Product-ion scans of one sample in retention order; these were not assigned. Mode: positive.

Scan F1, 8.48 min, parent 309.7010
[
116.0021 ... 133
135.1101 ... 102
163.1129 ... 77
175.1493 ... 167
230.1498 ... 280
239.1498 ... 186
248.1593 ... 530
257.1684 ... 378
286.6849 ... 145
298.1908 ... 1000
298.6987 ... 306
299.1954 ... 133
307.1964 ... 410
309.7051 ... 165
]

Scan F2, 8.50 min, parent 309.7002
[
97.9916 ... 89
213.1619 ... 69
227.1803 ... 71
239.1559 ... 460
248.1594 ... 287
257.1663 ... 146
266.1732 ... 106
286.6839 ... 151
295.6848 ... 184
298.1914 ... 1000
298.6920 ... 353
307.1983 ... 404
307.7000 ... 174
309.7030 ... 83
]

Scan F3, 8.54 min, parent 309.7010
[
97.9919 ... 97
181.1054 ... 71
230.1493 ... 153
239.1588 ... 331
240.1634 ... 84
248.1595 ... 404
257.1653 ... 221
286.6878 ... 159
295.6876 ... 140
298.1917 ... 1000
298.6927 ... 376
299.1936 ... 90
307.1970 ... 407
307.7019 ... 152
]

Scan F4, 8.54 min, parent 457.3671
[
121.1006 ... 253
147.1166 ... 229
149.1319 ... 269
161.1296 ... 169
177.1627 ... 161
201.1615 ... 245
215.1796 ... 349
227.1772 ... 193
245.1849 ... 282
409.3462 ... 152
421.3499 ... 185
439.3580 ... 1000
440.3573 ... 193
457.3726 ... 667
]

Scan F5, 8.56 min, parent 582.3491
[
123.0534 ... 43
294.1529 ... 36
523.3083 ... 41
531.3336 ... 72
541.3202 ... 74
542.3192 ... 37
559.3314 ... 1000
560.3329 ... 263
561.3397 ... 116
567.2952 ... 37
577.2797 ... 61
577.3409 ... 601
578.3397 ... 90
579.3423 ... 49
]

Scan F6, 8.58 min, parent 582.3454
[
196.9755 ... 34
354.1966 ... 39
501.3405 ... 37
513.3412 ... 36
523.3102 ... 36
531.3468 ... 48
559.3295 ... 1000
559.8387 ... 53
560.3369 ... 356
561.3489 ... 68
577.3386 ... 477
578.2917 ... 37
578.3459 ... 139
582.3531 ... 55
]

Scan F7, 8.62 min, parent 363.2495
[
155.0138 ... 53
158.0917 ... 51
161.0101 ... 49
208.0711 ... 62
223.0970 ... 55
280.0950 ... 55
289.1414 ... 57
320.1425 ... 62
340.2328 ... 51
342.7058 ... 74
353.1162 ... 53
361.2373 ... 313
361.3398 ... 125
363.2513 ... 1000
]

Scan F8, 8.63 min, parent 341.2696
[
95.0876 ... 161
117.0712 ... 139
137.1002 ... 213
145.0984 ... 144
215.1746 ... 135
236.8318 ... 174
246.9561 ... 165
278.9409 ... 174
293.2096 ... 852
294.2148 ... 217
308.2043 ... 174
319.6657 ... 139
321.2605 ... 183
339.2479 ... 1000
]

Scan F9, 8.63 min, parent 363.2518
[
83.0856 ... 87
155.0052 ... 82
157.0992 ... 57
178.9788 ... 57
189.1204 ... 59
204.0830 ... 57
257.1151 ... 78
282.8341 ... 68
332.1526 ... 68
346.2522 ... 62
361.1800 ... 126
361.2318 ... 459
361.2970 ... 66
363.2496 ... 1000
]

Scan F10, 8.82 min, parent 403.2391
[
174.0932 ... 166
188.1048 ... 172
198.0928 ... 94
228.1344 ... 299
251.1277 ... 112
263.2389 ... 108
303.1064 ... 104
347.1741 ... 114
359.1582 ... 110
373.1869 ... 155
374.2534 ... 188
401.2676 ... 683
401.3453 ... 129
403.2373 ... 1000
]

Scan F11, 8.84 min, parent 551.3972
[
131.0009 ... 100
197.1196 ... 102
206.1241 ... 90
263.2344 ... 39
319.1922 ... 60
337.2033 ... 341
337.2752 ... 38
338.2097 ... 53
355.2153 ... 71
374.2574 ... 1000
374.7596 ... 486
375.2628 ... 103
393.2303 ... 45
551.3996 ... 99
]

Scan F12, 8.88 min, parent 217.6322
[
83.0935 ... 78
95.0840 ... 318
123.1124 ... 109
131.0003 ... 707
149.0123 ... 818
149.1372 ... 59
167.0203 ... 384
175.1479 ... 69
197.0849 ... 54
197.1198 ... 722
199.1154 ... 57
206.0807 ... 61
206.1241 ... 1000
207.1378 ... 76
]

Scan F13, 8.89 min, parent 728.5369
[
197.1188 ... 23
337.2059 ... 61
374.2572 ... 273
374.7591 ... 111
375.2614 ... 31
377.2652 ... 1000
378.2697 ... 154
551.3975 ... 139
551.8986 ... 97
552.3951 ... 26
]

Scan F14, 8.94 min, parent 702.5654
[
313.9881 ... 47
317.0621 ... 44
317.1795 ... 82
335.1898 ... 64
337.2101 ... 51
348.2856 ... 1000
349.2895 ... 367
377.2208 ... 53
377.2651 ... 610
378.2730 ... 117
379.2649 ... 46
416.7975 ... 58
449.8193 ... 52
700.3153 ... 78
]

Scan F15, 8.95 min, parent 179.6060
[
88.0211 ... 158
122.0654 ... 68
122.1058 ... 201
136.0663 ... 90
136.1203 ... 79
137.0948 ... 79
140.0835 ... 140
151.0679 ... 90
153.0638 ... 104
157.0210 ... 82
165.0781 ... 115
168.0971 ... 781
177.0789 ... 211
177.1077 ... 1000
]

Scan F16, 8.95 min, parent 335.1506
[
130.9991 ... 225
135.1154 ... 199
169.0159 ... 232
174.9859 ... 312
189.0030 ... 406
191.0306 ... 188
203.0147 ... 199
211.0026 ... 196
223.0254 ... 333
225.0413 ... 373
227.0521 ... 214
279.0915 ... 279
333.1500 ... 344
335.1514 ... 1000
]

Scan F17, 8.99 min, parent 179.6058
[
82.0731 ... 84
95.0844 ... 117
97.0668 ... 87
121.0293 ... 108
121.1012 ... 184
128.0479 ... 111
135.1196 ... 87
139.0476 ... 69
151.0621 ... 90
155.9346 ... 75
160.0410 ... 75
163.1447 ... 108
168.0995 ... 443
177.1055 ... 1000
]

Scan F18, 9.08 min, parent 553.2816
[
166.0516 ... 33
369.3385 ... 52
422.2472 ... 62
424.2629 ... 36
434.2007 ... 35
462.2350 ... 34
465.2340 ... 64
478.2247 ... 38
522.2567 ... 47
535.2669 ... 92
536.2603 ... 38
550.2514 ... 137
551.2628 ... 509
553.2798 ... 1000
]

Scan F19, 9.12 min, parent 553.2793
[
369.3313 ... 66
422.2406 ... 33
434.2034 ... 31
449.3033 ... 33
462.2465 ... 55
463.2454 ... 41
465.2283 ... 67
522.2645 ... 31
527.9939 ... 60
535.2769 ... 52
536.2641 ... 37
550.2524 ... 146
551.2636 ... 324
553.2800 ... 1000
]

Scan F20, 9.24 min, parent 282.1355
[
168.9355 ... 130
192.0704 ... 127
197.1124 ... 111
199.0754 ... 146
207.1551 ... 114
215.1068 ... 169
222.1149 ... 357
231.1196 ... 212
241.1214 ... 288
242.1277 ... 135
252.1271 ... 1000
264.1215 ... 648
278.1794 ... 164
282.1346 ... 601
]

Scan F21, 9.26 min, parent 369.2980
[
86.0959 ... 46
109.1044 ... 54
124.9926 ... 43
159.1194 ... 45
227.0925 ... 63
261.2169 ... 58
273.2557 ... 54
307.1495 ... 78
311.1795 ... 46
337.7029 ... 50
338.1515 ... 46
341.1636 ... 59
367.2592 ... 46
369.2970 ... 1000
]

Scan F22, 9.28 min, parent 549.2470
[
117.9586 ... 25
142.0256 ... 36
447.2126 ... 32
461.1967 ... 27
461.2441 ... 25
462.2391 ... 46
463.2410 ... 26
490.2433 ... 28
521.2565 ... 49
522.2619 ... 42
527.9940 ... 29
546.3220 ... 26
547.3931 ... 38
549.2502 ... 1000
]

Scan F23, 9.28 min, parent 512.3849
[
85.1004 ... 57
123.1151 ... 66
142.0267 ... 1000
144.0325 ... 66
148.1194 ... 34
203.1759 ... 39
233.2246 ... 36
369.3442 ... 107
370.3547 ... 62
382.7038 ... 41
470.3430 ... 34
510.3730 ... 44
510.4240 ... 36
512.3879 ... 125
]

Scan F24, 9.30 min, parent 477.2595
[
95.0866 ... 38
137.0596 ... 27
147.1617 ... 36
165.0853 ... 41
177.0552 ... 131
192.1186 ... 26
306.2865 ... 29
337.2437 ... 33
415.3801 ... 36
419.2209 ... 27
422.2458 ... 28
475.2734 ... 30
475.4123 ... 36
477.2604 ... 1000
]

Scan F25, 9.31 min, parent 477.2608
[
171.0007 ... 41
177.0582 ... 161
178.0625 ... 30
209.0844 ... 37
212.9855 ... 28
217.0584 ... 30
313.2751 ... 51
416.3616 ... 40
419.2368 ... 34
474.4419 ... 36
475.2863 ... 31
475.3536 ... 48
475.4229 ... 37
477.2589 ... 1000
]

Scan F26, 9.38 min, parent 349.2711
[
119.0842 ... 49
159.1204 ... 56
175.1462 ... 41
179.1310 ... 46
189.1526 ... 56
229.0409 ... 43
272.1248 ... 38
310.8267 ... 38
318.1395 ... 43
319.2432 ... 43
326.1714 ... 44
334.1008 ... 52
347.2681 ... 76
349.2742 ... 1000
]

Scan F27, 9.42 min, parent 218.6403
[
97.1022 ... 72
100.9905 ... 65
109.1003 ... 65
121.1035 ... 72
131.0038 ... 148
137.0135 ... 59
137.1271 ... 83
149.0113 ... 314
152.0827 ... 100
167.0214 ... 455
185.0264 ... 90
207.1319 ... 1000
216.1219 ... 93
217.0988 ... 193
]

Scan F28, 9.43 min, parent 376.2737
[
112.0283 ... 155
121.0335 ... 82
131.0007 ... 58
149.0112 ... 40
167.0191 ... 33
223.0505 ... 86
244.1484 ... 89
247.2420 ... 49
265.2517 ... 58
339.2212 ... 163
339.2878 ... 72
357.2290 ... 60
357.2955 ... 55
376.2729 ... 1000
]

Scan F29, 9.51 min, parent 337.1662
[
131.0000 ... 77
154.9967 ... 60
167.0090 ... 63
174.9916 ... 121
184.9837 ... 73
186.9870 ... 85
189.0057 ... 234
199.0245 ... 81
203.0227 ... 97
225.0436 ... 71
292.2641 ... 132
293.2635 ... 66
335.1685 ... 90
337.1652 ... 1000
]

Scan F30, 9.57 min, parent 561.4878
[
83.0857 ... 139
95.0858 ... 117
97.1006 ... 336
111.1158 ... 212
137.1329 ... 121
145.0845 ... 151
163.1481 ... 118
165.1277 ... 165
245.2256 ... 296
263.2361 ... 1000
264.2383 ... 216
281.2483 ... 334
543.4795 ... 137
561.4910 ... 512
]

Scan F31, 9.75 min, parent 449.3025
[
97.1022 ... 115
98.9873 ... 173
109.1017 ... 67
155.0102 ... 1000
176.1660 ... 69
183.0400 ... 942
193.1970 ... 63
201.0531 ... 182
254.2378 ... 78
401.1328 ... 76
447.2940 ... 89
447.3413 ... 95
447.4056 ... 95
449.3017 ... 299
]

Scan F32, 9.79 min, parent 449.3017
[
98.9845 ... 84
127.0171 ... 79
151.1458 ... 69
155.0098 ... 524
165.0899 ... 113
183.0421 ... 1000
201.0501 ... 125
428.3606 ... 176
429.3222 ... 95
429.3697 ... 79
446.4098 ... 63
447.2839 ... 112
447.3267 ... 78
449.3029 ... 570
]

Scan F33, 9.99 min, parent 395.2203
[
173.0104 ... 411
174.9919 ... 378
177.0069 ... 211
189.0038 ... 276
191.0028 ... 332
199.0011 ... 214
199.0217 ... 368
313.1933 ... 230
331.1761 ... 395
349.1843 ... 977
367.1981 ... 1000
372.2046 ... 431
374.1989 ... 510
390.2209 ... 260
]

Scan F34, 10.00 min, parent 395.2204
[
158.9934 ... 184
174.9884 ... 256
189.0052 ... 324
191.0041 ... 231
199.0033 ... 196
331.1768 ... 293
349.1889 ... 636
354.1922 ... 198
367.1994 ... 964
369.1908 ... 222
372.2017 ... 1000
373.2129 ... 242
374.1998 ... 189
393.3145 ... 180
]

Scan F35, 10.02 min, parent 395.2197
[
173.0130 ... 181
174.9887 ... 295
176.9821 ... 193
177.0075 ... 230
189.0048 ... 375
331.1689 ... 212
349.1878 ... 794
350.1902 ... 178
351.1881 ... 238
367.1962 ... 1000
368.1958 ... 250
369.1993 ... 271
372.2066 ... 856
374.1996 ... 326
]

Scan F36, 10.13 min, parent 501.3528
[
116.0708 ... 248
137.0587 ... 254
219.0631 ... 202
389.3476 ... 150
448.7650 ... 112
457.3567 ... 187
481.3739 ... 118
483.2603 ... 112
483.3461 ... 513
484.3459 ... 121
498.3254 ... 262
498.3638 ... 121
498.4317 ... 127
501.3573 ... 1000
]

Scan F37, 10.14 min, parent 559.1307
[
163.0385 ... 71
225.0410 ... 59
225.0635 ... 85
228.0317 ... 63
287.0074 ... 70
301.0594 ... 81
357.0723 ... 138
361.0231 ... 56
372.1064 ... 121
373.1015 ... 136
556.3712 ... 70
557.2579 ... 87
557.4431 ... 70
559.1313 ... 1000
]

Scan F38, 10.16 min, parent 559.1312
[
223.0648 ... 46
224.0658 ... 72
225.0435 ... 81
227.0360 ... 49
285.0055 ... 42
286.0106 ... 45
299.0631 ... 42
300.0631 ... 48
301.0603 ... 70
357.0718 ... 97
358.0618 ... 58
373.1034 ... 123
374.0958 ... 73
559.1317 ... 1000
]

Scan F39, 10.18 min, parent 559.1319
[
223.0591 ... 46
225.0567 ... 54
227.0480 ... 31
229.0130 ... 34
286.0145 ... 34
299.0587 ... 42
300.0592 ... 30
301.0550 ... 68
357.0668 ... 78
372.0932 ... 38
373.0968 ... 66
557.3806 ... 57
557.4504 ... 30
559.1326 ... 1000
]

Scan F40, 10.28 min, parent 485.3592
[
123.1165 ... 32
225.9327 ... 27
255.1779 ... 25
303.9860 ... 25
313.2745 ... 69
321.2081 ... 23
339.2282 ... 47
382.0775 ... 24
482.3022 ... 28
482.3676 ... 62
482.5778 ... 25
483.2766 ... 38
483.3450 ... 1000
485.3599 ... 989
]

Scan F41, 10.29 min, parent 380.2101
[
157.0115 ... 193
174.9887 ... 428
176.9851 ... 181
185.0126 ... 225
189.0046 ... 596
190.9958 ... 260
199.0260 ... 217
203.0167 ... 187
339.1803 ... 680
340.1865 ... 157
357.1938 ... 1000
358.2038 ... 161
359.1901 ... 288
378.3083 ... 304
]

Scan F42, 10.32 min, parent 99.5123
[
88.0046 ... 354
88.5256 ... 293
89.9511 ... 160
90.5074 ... 177
97.0090 ... 437
99.5134 ... 1000
]

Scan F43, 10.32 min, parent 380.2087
[
141.0207 ... 136
142.9980 ... 159
171.0237 ... 150
174.9876 ... 390
181.0527 ... 156
189.0039 ... 171
191.0002 ... 148
199.0236 ... 150
227.0511 ... 207
339.1805 ... 992
341.1765 ... 226
357.1890 ... 1000
359.1898 ... 163
360.1908 ... 134
]

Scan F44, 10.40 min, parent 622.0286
[
140.0704 ... 68
155.0111 ... 62
306.3240 ... 65
319.2127 ... 91
319.2485 ... 62
320.2264 ... 62
323.2577 ... 65
336.1534 ... 66
336.1798 ... 74
540.0085 ... 121
618.4692 ... 169
619.3640 ... 178
619.4721 ... 165
622.0260 ... 1000
]

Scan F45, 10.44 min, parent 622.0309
[
182.0482 ... 128
267.9370 ... 60
320.1212 ... 58
320.2322 ... 137
322.2518 ... 89
367.2310 ... 68
476.0022 ... 103
540.0085 ... 77
618.4734 ... 229
619.3932 ... 145
619.4612 ... 106
620.4474 ... 92
620.4933 ... 112
622.0292 ... 1000
]

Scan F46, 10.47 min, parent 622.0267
[
148.0310 ... 63
267.9343 ... 61
272.9309 ... 58
290.9322 ... 94
321.2369 ... 70
338.6564 ... 59
455.9787 ... 70
496.0012 ... 66
540.0045 ... 66
618.4752 ... 65
619.3993 ... 80
619.4969 ... 110
620.3701 ... 106
622.0262 ... 1000
]

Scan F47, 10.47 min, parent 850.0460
[
117.1082 ... 116
184.0726 ... 179
245.9338 ... 229
256.9688 ... 151
431.3156 ... 141
675.9812 ... 107
807.9966 ... 1000
809.0009 ... 328
846.5450 ... 116
847.5214 ... 105
847.5966 ... 179
847.7176 ... 118
848.5030 ... 212
850.0371 ... 532
]

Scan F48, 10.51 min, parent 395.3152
[
83.0862 ... 196
113.1316 ... 353
177.1245 ... 221
177.1660 ... 274
191.1422 ... 230
205.1604 ... 181
209.1191 ... 216
219.1380 ... 265
269.1751 ... 270
325.2382 ... 289
337.3013 ... 201
373.1906 ... 167
393.2700 ... 250
395.3181 ... 1000
]

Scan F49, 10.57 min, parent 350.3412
[
83.0865 ... 91
88.1104 ... 97
95.0846 ... 97
117.0713 ... 85
185.0463 ... 91
195.1749 ... 94
227.1816 ... 94
238.2156 ... 97
241.1213 ... 85
252.2357 ... 91
271.0932 ... 112
309.2755 ... 115
317.7504 ... 94
350.3403 ... 1000
]

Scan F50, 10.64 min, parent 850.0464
[
218.1015 ... 87
237.9508 ... 78
245.9366 ... 92
247.8962 ... 85
487.4241 ... 78
675.9961 ... 163
681.5915 ... 85
693.9900 ... 83
808.0046 ... 1000
809.0063 ... 277
828.6218 ... 98
847.5660 ... 94
847.6260 ... 94
850.0417 ... 293
]

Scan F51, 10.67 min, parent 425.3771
[
81.0709 ... 536
109.0980 ... 548
111.1107 ... 548
121.0965 ... 631
137.1305 ... 548
155.0078 ... 881
159.1157 ... 584
175.1451 ... 631
177.1605 ... 929
217.1932 ... 560
229.1947 ... 905
231.2158 ... 572
287.1985 ... 524
423.3082 ... 1000
]

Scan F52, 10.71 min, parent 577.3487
[
83.0826 ... 52
118.0790 ... 40
135.1129 ... 37
144.0650 ... 56
145.0855 ... 43
147.0249 ... 39
149.0279 ... 42
200.1199 ... 50
383.3705 ... 46
391.0775 ... 41
395.3643 ... 80
566.2104 ... 43
575.4233 ... 42
577.3521 ... 1000
]

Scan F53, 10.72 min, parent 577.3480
[
83.0870 ... 56
121.1008 ... 71
129.0711 ... 39
145.0562 ... 52
146.0743 ... 39
177.1290 ... 45
241.0636 ... 41
383.3791 ... 92
395.3737 ... 88
555.3620 ... 40
562.5295 ... 40
573.9128 ... 48
575.3149 ... 40
577.3512 ... 1000
]

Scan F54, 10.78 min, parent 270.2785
[
84.0834 ... 178
85.1007 ... 97
133.0804 ... 97
145.1017 ... 76
223.1118 ... 76
255.1034 ... 81
268.2584 ... 76
270.2807 ... 1000
]

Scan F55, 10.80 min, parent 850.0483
[
134.1057 ... 66
184.0733 ... 132
195.0025 ... 79
213.1202 ... 75
451.9459 ... 88
543.9672 ... 71
612.4411 ... 99
675.3376 ... 71
675.9724 ... 216
734.4819 ... 66
737.7604 ... 68
808.0027 ... 1000
808.9929 ... 196
847.5662 ... 106
]

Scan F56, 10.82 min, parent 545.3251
[
84.0902 ... 93
109.1026 ... 88
137.0593 ... 356
183.0465 ... 88
254.1705 ... 98
273.2622 ... 90
278.9113 ... 85
295.9914 ... 88
417.3696 ... 335
527.4081 ... 82
529.4630 ... 98
543.3985 ... 117
543.4391 ... 88
545.3215 ... 1000
]

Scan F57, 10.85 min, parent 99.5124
[
88.0058 ... 711
89.5015 ... 159
94.4984 ... 159
97.0079 ... 797
97.5109 ... 67
99.5109 ... 1000
]

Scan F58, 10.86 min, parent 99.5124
[
88.0071 ... 113
88.5036 ... 86
97.0107 ... 1000
99.5121 ... 734
]

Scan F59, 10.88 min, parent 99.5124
[
88.0044 ... 187
88.0266 ... 153
97.0114 ... 1000
98.0045 ... 533
]

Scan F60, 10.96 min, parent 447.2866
[
98.9830 ... 38
165.0900 ... 68
183.0364 ... 43
188.0440 ... 49
189.1250 ... 36
205.0397 ... 35
205.1220 ... 61
309.1223 ... 37
427.3503 ... 124
431.2741 ... 54
445.2315 ... 69
445.3328 ... 64
445.3729 ... 36
447.2871 ... 1000
]

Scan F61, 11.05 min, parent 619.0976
[
223.0599 ... 27
299.0669 ... 26
359.1590 ... 19
361.0287 ... 21
416.0376 ... 20
420.9957 ... 20
481.4218 ... 25
508.0937 ... 19
581.1043 ... 59
582.1153 ... 21
615.4619 ... 50
616.4625 ... 52
617.4753 ... 797
619.0969 ... 1000
]

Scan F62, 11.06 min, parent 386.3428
[
97.1024 ... 90
105.0715 ... 149
121.0992 ... 152
122.0929 ... 123
135.1154 ... 77
169.1532 ... 80
171.0279 ... 85
177.0033 ... 82
184.0708 ... 80
267.2636 ... 75
320.1414 ... 95
338.3440 ... 180
377.2325 ... 77
386.3405 ... 1000
]

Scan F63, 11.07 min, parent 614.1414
[
223.0634 ... 651
225.0446 ... 670
283.0255 ... 336
299.0596 ... 525
300.0600 ... 358
355.0703 ... 487
356.0693 ... 321
359.0225 ... 302
371.0981 ... 1000
373.0945 ... 352
431.0630 ... 336
579.1010 ... 535
611.3958 ... 654
612.4022 ... 340
]

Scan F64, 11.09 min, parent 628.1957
[
167.0534 ... 190
223.0631 ... 944
225.0409 ... 578
281.0522 ... 214
285.0112 ... 433
286.0097 ... 169
299.0622 ... 682
355.0709 ... 661
359.0256 ... 208
371.0990 ... 1000
372.0997 ... 438
373.0985 ... 267
429.0857 ... 167
445.1203 ... 255
]

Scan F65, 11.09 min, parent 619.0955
[
87.0438 ... 180
149.0395 ... 126
223.1501 ... 124
309.2717 ... 141
331.9550 ... 107
433.0629 ... 115
435.9764 ... 157
477.9896 ... 146
481.4225 ... 143
577.3572 ... 146
616.4611 ... 115
617.3254 ... 110
617.4654 ... 270
619.0966 ... 1000
]

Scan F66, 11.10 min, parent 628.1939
[
87.0428 ... 206
223.0636 ... 635
225.0420 ... 571
266.9972 ... 173
281.0518 ... 171
285.0081 ... 354
299.0607 ... 413
300.0577 ... 147
355.0679 ... 675
359.0261 ... 177
371.0986 ... 1000
372.1038 ... 396
373.0946 ... 234
445.1216 ... 189
]

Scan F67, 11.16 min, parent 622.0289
[
87.0436 ... 271
117.0873 ... 141
175.1339 ... 143
248.1825 ... 79
279.2275 ... 81
331.9546 ... 85
477.9833 ... 85
481.4250 ... 931
482.4290 ... 255
540.0118 ... 90
619.3569 ... 192
619.4308 ... 85
620.5097 ... 93
622.0292 ... 1000
]

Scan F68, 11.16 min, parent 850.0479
[
195.0046 ... 48
202.8427 ... 46
223.1454 ... 52
431.9520 ... 52
508.3846 ... 46
543.9944 ... 65
563.9653 ... 48
675.9767 ... 181
807.7582 ... 52
807.9202 ... 87
808.0038 ... 1000
809.0081 ... 157
846.5997 ... 50
850.0488 ... 137
]

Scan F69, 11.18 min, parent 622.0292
[
87.0453 ... 79
138.0603 ... 96
205.0953 ... 89
287.9506 ... 67
467.7717 ... 65
481.4250 ... 600
482.4259 ... 115
539.9996 ... 67
573.3816 ... 64
618.4381 ... 92
618.4921 ... 85
619.3669 ... 109
619.4371 ... 85
622.0239 ... 1000
]

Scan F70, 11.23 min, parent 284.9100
[
102.8642 ... 338
163.1466 ... 364
169.0987 ... 338
188.0290 ... 442
191.1742 ... 312
202.8740 ... 429
210.8840 ... 390
220.8698 ... 987
259.8999 ... 545
261.8976 ... 455
263.8903 ... 572
279.9095 ... 1000
281.8951 ... 377
283.2368 ... 702
]

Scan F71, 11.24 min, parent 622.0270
[
137.0605 ... 108
445.1972 ... 126
460.2203 ... 162
461.2319 ... 204
481.4229 ... 143
505.2219 ... 92
533.2557 ... 90
533.2905 ... 96
561.2858 ... 352
562.2838 ... 172
619.3683 ... 174
619.4932 ... 137
620.3646 ... 106
622.0292 ... 1000
]

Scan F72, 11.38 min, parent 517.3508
[
90.9763 ... 20
107.0900 ... 18
133.0276 ... 22
183.0777 ... 24
290.1057 ... 20
384.3362 ... 20
417.8389 ... 21
455.3459 ... 24
463.7935 ... 29
494.1214 ... 22
498.2769 ... 23
515.3595 ... 105
515.4192 ... 21
517.3486 ... 1000
]

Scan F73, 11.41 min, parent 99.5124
[
88.0038 ... 1000
97.0089 ... 795
97.9983 ... 213
98.0116 ... 236
]

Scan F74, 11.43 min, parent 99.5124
[
82.0661 ... 271
89.0005 ... 354
97.0113 ... 1000
]

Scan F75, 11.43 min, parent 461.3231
[
85.1030 ... 38
123.0430 ... 105
127.0399 ... 40
159.1091 ... 53
163.0729 ... 40
195.0605 ... 41
234.1602 ... 38
294.1400 ... 42
313.2271 ... 57
356.2795 ... 44
363.1645 ... 38
417.3366 ... 376
418.3473 ... 51
461.3265 ... 1000
]

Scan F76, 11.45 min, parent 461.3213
[
122.1017 ... 55
177.0707 ... 62
177.0881 ... 66
191.1817 ... 50
248.9021 ... 59
259.2066 ... 59
336.7622 ... 52
345.1336 ... 73
351.8090 ... 68
352.9658 ... 66
417.3361 ... 205
443.4232 ... 68
445.3609 ... 59
461.3258 ... 1000
]

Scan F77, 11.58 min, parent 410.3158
[
109.0989 ... 137
135.0786 ... 87
147.1142 ... 73
151.0759 ... 465
161.0681 ... 68
175.1490 ... 126
189.0903 ... 188
191.1030 ... 158
204.1800 ... 111
206.1461 ... 85
231.1393 ... 107
395.3660 ... 122
408.3730 ... 68
410.3149 ... 1000
]

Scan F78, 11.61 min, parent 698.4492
[
87.0443 ... 70
184.0715 ... 35
204.1283 ... 29
229.1398 ... 33
287.1845 ... 26
553.5510 ... 47
554.5452 ... 81
591.2831 ... 39
675.9554 ... 26
676.4605 ... 41
695.3792 ... 27
695.9726 ... 271
696.4729 ... 123
698.4488 ... 1000
]

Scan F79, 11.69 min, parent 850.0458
[
195.0010 ... 82
303.0888 ... 61
366.1623 ... 63
491.3037 ... 66
506.2923 ... 61
535.2756 ... 126
551.4924 ... 65
563.9554 ... 90
675.9971 ... 80
807.9984 ... 1000
809.0020 ... 163
846.5515 ... 99
847.5613 ... 167
850.0543 ... 345
]

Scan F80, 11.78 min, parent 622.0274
[
243.2133 ... 200
261.2159 ... 186
279.2306 ... 166
307.2651 ... 228
325.2715 ... 767
326.2810 ... 114
478.9800 ... 88
540.0007 ... 117
618.5104 ... 122
619.3164 ... 91
619.3733 ... 326
619.4956 ... 116
620.3590 ... 124
622.0299 ... 1000
]

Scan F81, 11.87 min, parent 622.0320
[
149.1329 ... 94
187.1070 ... 121
200.1605 ... 100
255.2368 ... 71
307.2661 ... 98
325.2797 ... 83
331.1866 ... 102
573.3668 ... 140
618.4789 ... 119
619.3660 ... 342
619.4901 ... 177
620.3591 ... 123
620.4841 ... 88
622.0303 ... 1000
]

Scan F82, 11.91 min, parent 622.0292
[
216.1403 ... 68
224.1630 ... 52
245.9363 ... 64
280.0790 ... 49
387.3401 ... 50
461.3645 ... 54
472.2651 ... 53
539.9966 ... 113
578.2198 ... 54
619.3660 ... 240
619.4836 ... 84
619.5227 ... 69
620.3699 ... 114
622.0338 ... 1000
]

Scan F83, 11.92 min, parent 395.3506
[
121.1010 ... 103
141.0696 ... 145
149.1213 ... 99
161.0061 ... 103
184.0671 ... 95
204.1253 ... 103
216.1774 ... 107
286.0018 ... 99
310.8009 ... 124
357.1711 ... 107
361.2133 ... 116
380.8496 ... 157
393.2892 ... 103
395.3503 ... 1000
]

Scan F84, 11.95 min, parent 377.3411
[
88.1079 ... 35
111.0478 ... 38
240.2305 ... 18
296.2885 ... 33
310.9078 ... 18
323.2057 ... 18
340.1658 ... 25
341.1590 ... 19
343.1877 ... 18
344.7146 ... 20
354.1847 ... 23
357.2367 ... 20
375.2595 ... 19
377.3397 ... 1000
]

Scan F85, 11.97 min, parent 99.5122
[
88.0046 ... 366
97.0101 ... 925
99.5115 ... 1000
]

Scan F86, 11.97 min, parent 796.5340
[
117.0919 ... 255
175.1326 ... 201
233.1754 ... 235
252.2690 ... 724
253.2720 ... 150
270.2786 ... 142
286.0683 ... 491
494.2859 ... 484
495.2948 ... 135
536.4999 ... 216
537.5027 ... 77
793.5085 ... 176
794.4916 ... 144
796.5320 ... 1000
]

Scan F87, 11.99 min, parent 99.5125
[
88.0036 ... 456
97.0089 ... 197
99.5124 ... 1000
]

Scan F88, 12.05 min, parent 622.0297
[
111.0781 ... 97
137.1310 ... 131
210.9186 ... 101
279.2326 ... 215
285.2401 ... 131
540.0009 ... 131
605.5117 ... 203
606.5135 ... 215
618.5061 ... 199
619.3628 ... 372
619.4904 ... 133
620.3565 ... 127
620.5142 ... 121
622.0268 ... 1000
]

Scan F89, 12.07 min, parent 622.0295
[
81.0302 ... 79
261.2299 ... 74
279.2303 ... 124
285.2440 ... 83
288.9293 ... 79
524.5092 ... 82
540.0020 ... 127
605.5108 ... 96
606.5283 ... 107
619.3645 ... 277
619.4910 ... 164
620.4305 ... 110
620.5208 ... 94
622.0295 ... 1000
]

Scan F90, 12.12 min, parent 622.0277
[
267.9434 ... 94
524.5152 ... 75
541.0144 ... 75
561.3202 ... 79
573.3606 ... 87
608.4323 ... 77
618.4844 ... 89
618.5232 ... 140
619.3495 ... 171
619.3877 ... 178
620.3724 ... 143
620.4390 ... 89
620.5198 ... 72
622.0283 ... 1000
]

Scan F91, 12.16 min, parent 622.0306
[
133.1004 ... 149
187.1032 ... 94
302.1508 ... 94
338.2805 ... 124
411.9800 ... 102
524.5010 ... 161
540.0103 ... 104
618.4089 ... 106
618.5046 ... 100
619.3645 ... 504
619.5147 ... 233
620.3602 ... 203
620.4055 ... 151
622.0215 ... 1000
]

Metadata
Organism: Mus musculus
Mass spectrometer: maXis
Run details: material: feces
Study: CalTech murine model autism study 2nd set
